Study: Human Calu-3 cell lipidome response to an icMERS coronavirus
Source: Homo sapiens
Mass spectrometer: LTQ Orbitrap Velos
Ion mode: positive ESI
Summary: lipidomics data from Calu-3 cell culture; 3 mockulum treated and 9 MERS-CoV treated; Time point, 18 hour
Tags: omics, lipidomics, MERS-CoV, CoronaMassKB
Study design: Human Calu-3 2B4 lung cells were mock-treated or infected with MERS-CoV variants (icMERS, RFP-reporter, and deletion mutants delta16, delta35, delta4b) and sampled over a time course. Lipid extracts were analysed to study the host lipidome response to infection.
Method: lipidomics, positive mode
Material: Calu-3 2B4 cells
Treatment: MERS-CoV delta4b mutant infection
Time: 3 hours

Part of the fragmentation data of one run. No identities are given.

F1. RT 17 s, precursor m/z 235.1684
217.071;1.000, 218.211;0.166, 179.144;0.157, 175.048;0.152, 193.047;0.149, 160.949;0.148, 133.104;0.117, 153.137;0.110, 112.926;0.107, 107.118;0.091

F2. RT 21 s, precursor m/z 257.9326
240.292;1.000, 216.894;0.772, 198.148;0.583, 199.169;0.458, 239.120;0.446, 241.264;0.396, 119.088;0.274, 103.029;0.271, 115.136;0.249, 129.088;0.226

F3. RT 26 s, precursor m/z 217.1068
173.028;1.000, 155.046;0.638, 199.077;0.586, 175.905;0.286, 157.151;0.246, 129.067;0.231, 189.092;0.180, 161.106;0.093, 200.104;0.086, 129.972;0.082

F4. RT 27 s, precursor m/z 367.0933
308.967;1.000, 349.098;0.459, 340.053;0.454, 308.010;0.119, 137.034;0.103, 279.294;0.092, 331.276;0.088, 295.363;0.084, 217.194;0.080, 307.066;0.070

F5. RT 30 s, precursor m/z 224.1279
165.081;1.000, 206.153;0.605, 183.054;0.299, 123.136;0.223, 156.163;0.202, 160.862;0.173, 179.004;0.164, 207.177;0.157, 111.999;0.119, 136.164;0.115

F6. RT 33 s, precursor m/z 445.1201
429.143;1.000, 426.757;0.133, 341.096;0.125, 427.909;0.099, 437.164;0.085, 385.104;0.079, 400.811;0.069, 386.964;0.047, 403.345;0.036, 405.909;0.033

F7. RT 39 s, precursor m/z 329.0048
252.923;1.000, 251.010;0.557, 311.038;0.238, 174.980;0.122, 177.075;0.089, 269.085;0.084, 197.123;0.074, 187.195;0.072, 283.179;0.070, 287.187;0.067

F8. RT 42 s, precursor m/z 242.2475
225.093;1.000, 198.003;0.326, 224.211;0.233, 183.060;0.186, 206.211;0.179, 201.066;0.165, 136.041;0.124, 123.044;0.101, 127.082;0.086, 110.026;0.055

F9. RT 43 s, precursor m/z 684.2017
429.228;1.000, 341.011;0.205, 666.079;0.159, 355.194;0.144, 626.358;0.122, 640.371;0.108, 445.229;0.084, 428.136;0.062, 667.298;0.061, 622.304;0.060

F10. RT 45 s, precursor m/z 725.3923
708.189;1.000, 706.834;0.530, 351.277;0.407, 681.494;0.252, 663.744;0.248, 637.607;0.223, 689.229;0.216, 640.232;0.187, 589.850;0.181, 369.345;0.161

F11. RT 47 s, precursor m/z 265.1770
206.162;1.000, 247.298;0.939, 165.126;0.124, 137.158;0.119, 223.020;0.118, 207.235;0.118, 135.170;0.112, 163.180;0.096, 151.156;0.096, 191.215;0.095

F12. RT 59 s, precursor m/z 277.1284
259.185;1.000, 203.114;0.470, 249.198;0.221, 241.027;0.206, 217.081;0.165, 221.165;0.164, 162.119;0.095, 230.828;0.084, 218.104;0.084, 239.727;0.083

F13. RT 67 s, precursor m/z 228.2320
210.079;1.000, 192.039;0.899, 175.114;0.600, 211.227;0.430, 164.938;0.401, 133.064;0.237, 182.068;0.228, 170.052;0.208, 102.088;0.198, 169.212;0.172

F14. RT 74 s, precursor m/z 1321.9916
928.122;1.000, 1250.263;0.280, 1263.436;0.206, 1239.191;0.202

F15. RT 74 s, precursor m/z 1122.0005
1104.301;1.000, 1091.353;0.736, 484.570;0.466, 1090.526;0.429, 978.071;0.405, 1018.636;0.317, 808.500;0.248, 1063.474;0.174, 857.237;0.140

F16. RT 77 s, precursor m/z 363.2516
247.063;1.000, 345.037;0.989, 265.120;0.356, 149.051;0.331, 305.245;0.287, 223.118;0.277, 327.385;0.251, 322.791;0.229, 347.248;0.228, 261.254;0.198

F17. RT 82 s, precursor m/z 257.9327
241.304;1.000, 198.098;0.521, 216.963;0.412, 240.235;0.319, 167.826;0.312, 161.005;0.249, 134.012;0.189, 182.178;0.184, 230.208;0.157, 176.116;0.148

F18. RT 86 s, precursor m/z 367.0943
308.956;1.000, 340.015;0.393, 348.748;0.235, 349.399;0.144, 339.131;0.107, 219.267;0.098, 321.305;0.078, 307.216;0.072, 304.982;0.064, 273.729;0.057

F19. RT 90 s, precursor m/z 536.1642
281.051;1.000, 299.062;0.832, 415.037;0.553, 149.045;0.522, 326.964;0.161, 344.975;0.153, 341.019;0.150, 221.085;0.139, 147.067;0.114, 223.064;0.086

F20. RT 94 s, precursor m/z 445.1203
429.110;1.000, 427.037;0.148, 341.014;0.111, 427.980;0.088, 400.867;0.070, 387.207;0.062, 418.827;0.046, 362.834;0.044, 430.131;0.040

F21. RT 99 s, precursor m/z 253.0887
235.232;1.000, 192.921;0.303, 207.189;0.228, 195.061;0.170, 217.172;0.125, 196.905;0.123, 211.017;0.110, 137.031;0.109, 107.035;0.088, 236.173;0.081

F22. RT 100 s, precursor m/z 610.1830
355.071;1.000, 221.085;0.250, 281.051;0.171, 400.984;0.128, 299.060;0.112, 239.095;0.109, 285.011;0.100, 415.039;0.088, 149.046;0.083, 489.499;0.075

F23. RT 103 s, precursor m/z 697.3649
680.382;1.000, 679.410;0.837, 323.227;0.637, 339.946;0.416, 675.882;0.280, 653.303;0.254, 611.997;0.233, 634.813;0.232, 305.250;0.201, 612.823;0.177

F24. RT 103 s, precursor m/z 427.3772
269.140;1.000, 315.281;0.274, 287.283;0.180, 185.160;0.138, 129.047;0.136, 409.011;0.093, 342.928;0.072, 297.238;0.070, 111.037;0.060, 344.965;0.044

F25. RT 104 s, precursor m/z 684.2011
429.084;1.000, 355.131;0.222, 341.076;0.149, 666.695;0.141, 665.769;0.085, 658.795;0.068, 667.339;0.060, 431.114;0.051, 639.968;0.042, 601.749;0.037

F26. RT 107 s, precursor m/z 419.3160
401.275;1.000, 358.934;0.725, 127.115;0.550, 275.210;0.440, 393.153;0.381, 149.054;0.271, 85.122;0.271, 117.039;0.202, 334.950;0.202, 373.333;0.199

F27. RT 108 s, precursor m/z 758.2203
503.084;1.000, 281.002;0.665, 429.154;0.438, 700.613;0.234, 723.035;0.160, 740.330;0.155, 639.539;0.151, 695.374;0.124, 612.785;0.122, 736.081;0.115

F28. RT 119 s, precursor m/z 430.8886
320.988;1.000, 342.053;0.477, 343.198;0.397, 319.105;0.306, 341.065;0.250, 412.476;0.199, 209.078;0.187, 346.054;0.179, 387.046;0.178, 361.203;0.164

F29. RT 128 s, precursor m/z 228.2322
211.164;1.000, 210.030;0.952, 193.171;0.487, 187.081;0.330, 192.057;0.266, 149.096;0.161, 170.179;0.149, 128.947;0.146, 114.048;0.145, 128.008;0.134

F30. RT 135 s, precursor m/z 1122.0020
1062.220;1.000, 1031.658;0.605, 740.219;0.541, 1059.465;0.494, 1104.247;0.305, 1044.762;0.217, 1103.482;0.165

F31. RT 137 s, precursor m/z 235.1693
128.995;1.000, 179.124;0.940, 165.127;0.659, 189.094;0.557, 193.185;0.460, 147.028;0.391, 177.146;0.338, 120.973;0.263, 152.999;0.261, 218.123;0.231

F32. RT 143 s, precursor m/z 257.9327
240.213;1.000, 241.176;0.830, 239.151;0.573, 216.974;0.408, 196.993;0.344, 215.274;0.234, 198.211;0.167, 223.159;0.155, 142.007;0.142, 201.224;0.140

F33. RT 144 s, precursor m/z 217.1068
199.011;1.000, 173.071;0.857, 154.973;0.711, 175.912;0.654, 157.089;0.273, 158.005;0.125, 129.025;0.114, 111.019;0.101, 199.995;0.064, 185.062;0.052

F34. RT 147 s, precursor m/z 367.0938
308.949;1.000, 340.150;0.569, 349.211;0.318, 307.138;0.126, 339.415;0.065, 279.169;0.063, 322.962;0.060, 269.185;0.057, 305.281;0.051, 349.858;0.047

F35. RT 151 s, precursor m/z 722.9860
136.062;1.000, 378.896;0.121, 232.084;0.102, 97.028;0.079, 549.973;0.048

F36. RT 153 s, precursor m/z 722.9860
705.069;1.000, 232.065;0.775, 569.974;0.733, 693.140;0.073, 676.160;0.066, 664.881;0.066, 672.527;0.059, 705.896;0.056, 634.387;0.051, 651.693;0.048

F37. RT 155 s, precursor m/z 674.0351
562.042;1.000, 368.805;0.944, 448.131;0.292, 544.119;0.281, 588.506;0.246, 470.957;0.199, 575.893;0.174, 522.047;0.151, 655.389;0.139, 599.024;0.136

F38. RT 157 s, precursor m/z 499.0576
370.305;1.000, 401.007;0.840, 482.276;0.542, 480.942;0.540, 407.212;0.378, 319.049;0.350, 458.030;0.299, 487.394;0.290, 379.063;0.218, 366.164;0.203

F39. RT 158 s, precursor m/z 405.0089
97.028;1.000, 164.921;0.545, 284.869;0.274, 306.851;0.242, 107.046;0.041, 310.164;0.038, 321.789;0.038, 201.084;0.032

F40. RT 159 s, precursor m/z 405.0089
307.009;1.000, 274.954;0.588, 387.240;0.424, 292.993;0.409, 97.010;0.292, 386.367;0.165, 284.984;0.132, 387.982;0.086, 227.071;0.082, 289.048;0.080

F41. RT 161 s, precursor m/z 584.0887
567.250;1.000, 575.412;0.719, 455.089;0.357, 566.469;0.354, 578.826;0.281, 465.351;0.275, 453.843;0.213, 526.561;0.203, 389.878;0.194, 555.267;0.193

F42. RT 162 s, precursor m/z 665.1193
543.125;1.000, 525.161;0.847, 542.094;0.415, 648.539;0.376, 524.287;0.248, 608.440;0.243, 609.470;0.199, 630.453;0.192, 647.501;0.095, 552.505;0.056

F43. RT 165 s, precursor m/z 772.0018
754.249;1.000, 505.466;0.696, 725.542;0.406, 504.735;0.391, 674.215;0.383, 728.552;0.327, 760.489;0.318, 755.644;0.301, 737.462;0.275, 369.229;0.219

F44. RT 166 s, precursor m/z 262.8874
245.107;1.000, 244.123;0.489, 216.082;0.166, 246.073;0.158, 119.915;0.128, 217.194;0.119, 141.128;0.080, 203.077;0.076, 212.176;0.073, 123.058;0.070

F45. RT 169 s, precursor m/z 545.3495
527.487;1.000, 528.432;0.285, 536.568;0.189, 526.504;0.097, 510.438;0.092, 513.526;0.080, 488.248;0.069, 489.155;0.062, 483.533;0.043, 509.428;0.039

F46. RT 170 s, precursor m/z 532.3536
375.172;1.000, 431.235;0.891, 487.298;0.336, 532.356;0.062, 319.110;0.039

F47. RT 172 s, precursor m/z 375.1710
319.110;1.000, 375.173;0.593, 263.047;0.460

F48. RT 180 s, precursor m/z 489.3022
377.179;1.000, 376.176;0.651, 320.113;0.392, 321.116;0.390, 319.109;0.111, 375.173;0.093, 264.050;0.066, 263.046;0.048, 265.053;0.044, 433.242;0.038

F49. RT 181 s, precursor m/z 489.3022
433.241;1.000, 432.306;0.315, 377.178;0.180, 376.269;0.103, 472.304;0.045, 471.340;0.041, 431.471;0.036

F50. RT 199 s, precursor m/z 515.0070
186.996;1.000, 268.999;0.491, 104.992;0.309

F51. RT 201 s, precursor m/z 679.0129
515.040;1.000, 597.080;0.290, 433.154;0.137, 635.069;0.075, 621.613;0.073, 650.155;0.071, 635.776;0.057, 351.305;0.051, 589.449;0.043, 268.927;0.040

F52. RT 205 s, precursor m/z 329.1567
176.066;1.000, 98.984;0.650, 255.120;0.588, 329.157;0.463, 214.006;0.306, 197.078;0.272, 183.063;0.259, 181.084;0.240, 123.042;0.232, 137.057;0.179

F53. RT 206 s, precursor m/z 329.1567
255.173;1.000, 252.912;0.468, 176.059;0.396, 250.933;0.365, 195.027;0.361, 311.165;0.291, 136.953;0.257, 214.019;0.248, 197.075;0.241, 181.017;0.168

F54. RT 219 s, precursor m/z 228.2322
211.182;1.000, 210.201;0.455, 196.144;0.318, 116.156;0.300, 193.208;0.266, 97.093;0.186, 175.221;0.181, 172.046;0.167, 178.167;0.163, 185.240;0.144

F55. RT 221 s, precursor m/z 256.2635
239.249;1.000, 238.230;0.912, 196.149;0.406, 141.122;0.305, 224.270;0.177, 212.037;0.176, 174.172;0.170, 228.175;0.088, 195.186;0.077, 97.031;0.063

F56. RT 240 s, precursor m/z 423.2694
405.229;1.000, 406.156;0.819, 415.059;0.679, 365.318;0.539, 333.287;0.372, 363.214;0.342, 347.204;0.339, 329.242;0.279, 361.381;0.267, 321.304;0.233

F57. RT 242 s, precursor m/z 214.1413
197.143;1.000, 196.044;0.837, 154.129;0.210, 157.955;0.184, 179.156;0.128, 178.137;0.106, 156.191;0.094, 172.083;0.079, 138.086;0.071, 100.116;0.051

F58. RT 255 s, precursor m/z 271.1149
197.039;1.000, 253.142;0.547, 139.028;0.445, 137.017;0.313, 183.045;0.236, 123.050;0.224, 225.143;0.213, 239.096;0.170, 181.110;0.164, 138.005;0.163

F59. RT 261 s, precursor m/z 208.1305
208.131;1.000, 190.123;0.090, 191.127;0.018, 126.092;0.005

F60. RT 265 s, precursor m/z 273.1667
255.277;1.000, 256.210;0.815, 201.161;0.437, 227.179;0.162, 237.114;0.161, 215.008;0.119, 213.226;0.113, 199.199;0.095, 193.140;0.093, 209.147;0.093

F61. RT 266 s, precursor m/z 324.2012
289.179;1.000, 306.204;0.531, 305.224;0.440, 307.191;0.425, 271.173;0.385, 194.115;0.364, 306.233;0.331, 261.183;0.295, 309.751;0.220, 125.995;0.192

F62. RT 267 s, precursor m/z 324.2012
306.197;1.000, 307.245;0.689, 289.128;0.154, 288.234;0.140, 305.321;0.097, 210.137;0.083, 267.124;0.082, 266.153;0.065, 271.301;0.065, 251.161;0.061

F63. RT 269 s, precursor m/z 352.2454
334.136;1.000, 113.020;0.492, 289.114;0.476, 320.259;0.260, 308.009;0.244, 97.005;0.230, 98.936;0.209, 306.382;0.172, 294.117;0.170, 338.293;0.161

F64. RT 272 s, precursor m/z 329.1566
255.086;1.000, 197.005;0.748, 183.005;0.307, 269.128;0.250, 136.935;0.240, 311.219;0.230, 252.960;0.217, 180.988;0.183, 195.000;0.148, 123.025;0.125

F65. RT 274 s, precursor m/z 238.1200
156.060;1.000, 180.039;0.350, 221.115;0.293, 220.094;0.121

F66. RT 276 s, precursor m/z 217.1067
155.027;1.000, 199.091;0.927, 173.052;0.897, 200.088;0.515, 111.011;0.120, 129.081;0.101, 141.966;0.079, 176.024;0.060, 182.206;0.039, 159.172;0.038

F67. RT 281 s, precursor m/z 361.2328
343.380;1.000, 261.211;0.271, 215.137;0.260, 315.126;0.246, 195.201;0.236, 300.947;0.213, 305.308;0.207, 303.092;0.201, 211.052;0.195, 344.191;0.184

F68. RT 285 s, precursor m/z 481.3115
405.268;1.000, 423.258;0.825, 463.164;0.522, 387.299;0.446, 369.294;0.379, 157.065;0.331, 464.176;0.196, 404.471;0.173, 472.728;0.167, 122.977;0.158

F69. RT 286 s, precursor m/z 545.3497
527.249;1.000, 528.702;0.632, 431.439;0.395, 537.401;0.365, 536.726;0.354, 487.597;0.353, 534.021;0.325, 316.817;0.285, 398.304;0.255, 425.301;0.247

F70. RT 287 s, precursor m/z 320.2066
303.141;1.000, 285.147;0.448, 302.184;0.398, 127.035;0.170, 113.030;0.151, 185.063;0.130, 245.160;0.124, 264.022;0.119, 97.093;0.112, 123.030;0.077

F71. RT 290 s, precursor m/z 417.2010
399.251;1.000, 400.263;0.723, 329.345;0.654, 359.173;0.594, 358.232;0.476, 255.180;0.385, 197.173;0.348, 285.052;0.331, 357.247;0.322, 381.171;0.317

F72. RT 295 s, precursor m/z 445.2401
371.265;1.000, 429.160;0.733, 313.213;0.571, 195.079;0.485, 253.229;0.453, 385.273;0.391, 311.238;0.324, 181.043;0.216, 427.279;0.180, 255.136;0.171

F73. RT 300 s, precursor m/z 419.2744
401.318;1.000, 334.381;0.559, 275.161;0.537, 361.356;0.489, 374.406;0.331, 410.856;0.283, 293.245;0.255, 149.028;0.242, 292.175;0.219, 343.072;0.209

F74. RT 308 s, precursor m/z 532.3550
375.172;1.000, 431.234;0.798, 487.298;0.287, 532.351;0.059, 319.109;0.036

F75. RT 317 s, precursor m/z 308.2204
308.220;1.000, 291.196;0.269, 273.185;0.127, 290.211;0.066, 172.134;0.050, 155.107;0.041, 193.123;0.039, 137.096;0.038, 245.191;0.031, 255.175;0.029

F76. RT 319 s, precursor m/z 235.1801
217.075;1.000, 175.156;0.189, 193.061;0.189, 189.059;0.150, 177.154;0.133, 218.118;0.119, 113.046;0.102, 147.185;0.063, 179.106;0.061, 122.962;0.058

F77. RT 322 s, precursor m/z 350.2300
332.234;1.000, 292.189;0.477, 333.172;0.323, 250.194;0.286, 224.166;0.245, 220.163;0.116, 314.362;0.104, 315.316;0.101, 304.263;0.086, 291.185;0.081

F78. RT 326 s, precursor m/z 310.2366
310.236;1.000, 275.201;0.723, 293.212;0.470, 292.227;0.107, 257.190;0.079, 247.205;0.042, 229.195;0.037, 128.954;0.035, 265.216;0.031, 109.101;0.028

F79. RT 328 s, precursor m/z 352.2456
334.229;1.000, 335.292;0.577, 316.207;0.296, 294.210;0.218, 292.145;0.200, 278.234;0.182, 250.274;0.132, 222.104;0.109, 252.221;0.098, 249.207;0.088

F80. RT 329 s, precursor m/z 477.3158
460.234;1.000, 378.186;0.648, 459.271;0.562, 419.201;0.497, 401.290;0.264, 415.904;0.229, 383.184;0.223, 417.367;0.211, 468.933;0.193, 157.165;0.149

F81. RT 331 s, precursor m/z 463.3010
445.308;1.000, 446.270;0.925, 405.303;0.307, 369.294;0.267, 387.252;0.234, 454.506;0.225, 408.092;0.134, 381.276;0.127, 215.209;0.125, 418.508;0.114

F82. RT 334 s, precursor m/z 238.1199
156.122;1.000, 180.060;0.199, 221.158;0.158, 203.146;0.156, 220.179;0.120, 185.104;0.038, 195.036;0.036, 219.198;0.035

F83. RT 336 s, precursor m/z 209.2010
191.073;1.000, 149.029;0.443, 122.982;0.327, 135.022;0.120, 151.096;0.102, 167.067;0.095, 163.096;0.093, 173.120;0.090, 181.101;0.073, 153.065;0.054

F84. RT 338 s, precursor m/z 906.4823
743.420;1.000, 725.430;0.218, 689.413;0.106, 707.433;0.092, 888.435;0.067, 671.390;0.063, 819.659;0.041, 653.524;0.035, 405.193;0.030

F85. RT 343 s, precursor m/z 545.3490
527.415;1.000, 487.384;0.442, 485.266;0.389, 528.453;0.356, 469.366;0.227, 501.076;0.198, 510.229;0.176, 515.346;0.171, 269.139;0.166, 415.435;0.148

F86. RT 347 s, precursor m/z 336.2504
318.213;1.000, 319.201;0.291, 276.241;0.125, 301.232;0.120, 278.228;0.112, 304.260;0.106, 139.023;0.089, 273.167;0.085, 262.165;0.082, 208.170;0.078

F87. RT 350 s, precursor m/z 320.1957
302.242;1.000, 303.189;0.651, 237.161;0.580, 264.079;0.457, 246.231;0.249, 263.145;0.204, 285.235;0.173, 275.247;0.138, 284.209;0.122, 171.165;0.102

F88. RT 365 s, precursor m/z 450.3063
392.251;1.000, 394.120;0.331, 432.238;0.286, 391.294;0.168, 433.320;0.168, 393.204;0.115, 415.176;0.053, 406.152;0.051, 405.165;0.045, 292.265;0.043

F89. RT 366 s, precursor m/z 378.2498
360.228;1.000, 292.202;0.448, 332.233;0.059, 316.202;0.035

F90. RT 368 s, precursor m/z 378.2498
292.186;1.000, 360.219;0.939, 361.217;0.232, 316.231;0.052, 332.171;0.048, 318.278;0.038, 304.248;0.037, 335.263;0.034, 239.226;0.033, 322.233;0.032

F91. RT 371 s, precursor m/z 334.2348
316.222;1.000, 317.259;0.188, 250.161;0.107, 298.230;0.106, 224.168;0.090, 219.213;0.068, 215.094;0.054, 249.089;0.047, 292.882;0.043, 195.064;0.042

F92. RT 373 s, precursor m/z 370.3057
334.236;1.000, 132.102;0.252, 286.097;0.235, 340.006;0.177, 128.953;0.158, 332.219;0.125, 195.037;0.112, 352.189;0.101, 296.154;0.101, 179.107;0.086

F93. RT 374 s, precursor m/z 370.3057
352.278;1.000, 334.328;0.690, 353.229;0.621, 286.087;0.343, 329.125;0.289, 294.296;0.225, 310.175;0.221, 312.348;0.147, 281.211;0.115, 342.283;0.103

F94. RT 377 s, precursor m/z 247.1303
219.153;1.000, 229.143;0.649, 201.120;0.277, 149.009;0.254, 230.243;0.163, 205.137;0.147, 125.095;0.099, 187.140;0.095, 189.142;0.089, 173.082;0.083

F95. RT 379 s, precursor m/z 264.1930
264.193;1.000, 232.133;0.034, 149.060;0.028, 190.086;0.024, 150.063;0.018, 247.169;0.014, 222.977;0.014, 183.080;0.012, 246.185;0.010, 189.091;0.006

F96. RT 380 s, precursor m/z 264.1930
247.149;1.000, 232.138;0.691, 246.166;0.491, 149.123;0.143, 245.210;0.120, 190.183;0.113, 218.104;0.106, 222.197;0.082, 229.146;0.073, 236.252;0.073

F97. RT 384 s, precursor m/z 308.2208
308.220;1.000, 291.196;0.548, 290.211;0.160, 273.185;0.141, 245.190;0.085, 193.123;0.068, 263.201;0.058, 165.091;0.040, 179.107;0.038, 207.138;0.030

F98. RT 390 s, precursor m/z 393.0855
337.077;1.000, 293.220;0.305, 292.227;0.241, 348.330;0.043

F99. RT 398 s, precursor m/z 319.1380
263.047;1.000, 244.119;0.052, 300.181;0.050, 275.174;0.047, 218.103;0.043, 301.216;0.038

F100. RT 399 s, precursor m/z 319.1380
263.055;1.000, 273.062;0.656, 301.297;0.467, 302.249;0.225, 300.272;0.122, 259.247;0.120, 261.175;0.088, 277.231;0.076, 283.307;0.065, 284.319;0.062

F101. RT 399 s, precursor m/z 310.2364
310.235;1.000, 293.211;0.411, 275.201;0.266, 292.227;0.073, 247.206;0.044, 257.191;0.040, 265.217;0.025, 229.196;0.025, 250.178;0.024, 159.117;0.018

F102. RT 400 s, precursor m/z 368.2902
194.116;1.000, 332.220;0.599, 254.136;0.448, 224.126;0.388, 350.230;0.289, 180.100;0.237, 128.953;0.208, 166.083;0.195, 266.879;0.128, 240.120;0.119

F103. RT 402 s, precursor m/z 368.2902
350.296;1.000, 224.072;0.896, 351.332;0.683, 332.308;0.658, 310.235;0.623, 194.041;0.612, 268.183;0.487, 254.156;0.419, 308.186;0.277, 210.063;0.241

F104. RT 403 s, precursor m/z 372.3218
288.136;1.000, 355.273;0.387, 354.170;0.361, 289.169;0.203, 334.323;0.132, 296.269;0.129, 327.184;0.122, 312.326;0.091, 260.170;0.085, 314.265;0.062

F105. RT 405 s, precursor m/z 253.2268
235.164;1.000, 225.211;0.259, 217.193;0.242, 195.114;0.179, 193.058;0.163, 236.227;0.134, 211.068;0.108, 175.081;0.092, 197.044;0.080, 218.105;0.071

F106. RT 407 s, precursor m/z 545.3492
527.410;1.000, 528.507;0.624, 487.072;0.494, 485.533;0.490, 510.310;0.400, 488.088;0.327, 471.479;0.321, 469.201;0.296, 482.336;0.286, 429.352;0.285

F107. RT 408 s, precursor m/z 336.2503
318.223;1.000, 319.217;0.152, 290.331;0.109, 252.240;0.091, 277.328;0.079, 300.304;0.079, 278.195;0.064, 291.227;0.061, 276.301;0.046, 304.296;0.043

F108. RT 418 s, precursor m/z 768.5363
670.473;1.000, 465.237;0.794, 485.204;0.769, 563.435;0.271, 206.156;0.266, 736.362;0.259, 235.845;0.251, 440.850;0.250, 483.051;0.241, 214.133;0.240

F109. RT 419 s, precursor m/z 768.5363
465.386;1.000, 750.555;0.673, 627.634;0.558, 670.658;0.476, 751.570;0.404, 709.139;0.301, 485.323;0.300, 711.995;0.237, 393.265;0.202, 405.113;0.190

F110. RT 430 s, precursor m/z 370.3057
334.235;1.000, 332.218;0.086, 297.166;0.047, 360.063;0.035, 368.224;0.032, 108.076;0.030

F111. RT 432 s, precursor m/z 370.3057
334.295;1.000, 352.286;0.270, 310.231;0.131, 311.712;0.128, 312.372;0.128, 353.148;0.113, 294.157;0.104, 329.128;0.102, 338.293;0.086, 335.240;0.070

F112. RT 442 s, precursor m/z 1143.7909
1058.992;1.000, 1126.836;0.630, 1129.304;0.332, 1089.979;0.324, 1057.204;0.307, 835.561;0.298, 893.830;0.284, 1099.278;0.228, 863.736;0.213, 1056.502;0.212

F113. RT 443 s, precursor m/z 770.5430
770.549;1.000, 395.245;0.624, 394.215;0.615, 752.781;0.274, 753.652;0.268, 727.098;0.144, 563.445;0.135, 685.070;0.133, 688.450;0.133, 336.940;0.124

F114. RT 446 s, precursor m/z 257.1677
239.159;1.000, 185.128;0.633, 167.031;0.553, 197.062;0.374, 215.079;0.314, 240.195;0.285, 149.119;0.160, 175.100;0.106, 211.141;0.106, 229.083;0.101

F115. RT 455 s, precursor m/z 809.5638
434.190;1.000, 723.582;0.383, 624.646;0.315, 725.184;0.285, 712.769;0.284, 690.705;0.264, 603.605;0.260, 791.391;0.196, 792.364;0.191, 796.024;0.185

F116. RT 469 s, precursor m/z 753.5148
377.263;1.000, 376.260;0.580, 378.266;0.543, 531.883;0.050, 128.952;0.044, 734.731;0.044, 546.028;0.043, 298.146;0.041, 153.945;0.039, 90.978;0.035

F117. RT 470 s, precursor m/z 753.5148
377.313;1.000, 378.319;0.570, 376.298;0.570

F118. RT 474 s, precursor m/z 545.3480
376.227;1.000, 169.978;0.834, 485.268;0.348, 527.440;0.332, 528.378;0.279, 487.442;0.262, 501.129;0.252, 510.456;0.240, 377.386;0.220, 486.234;0.195
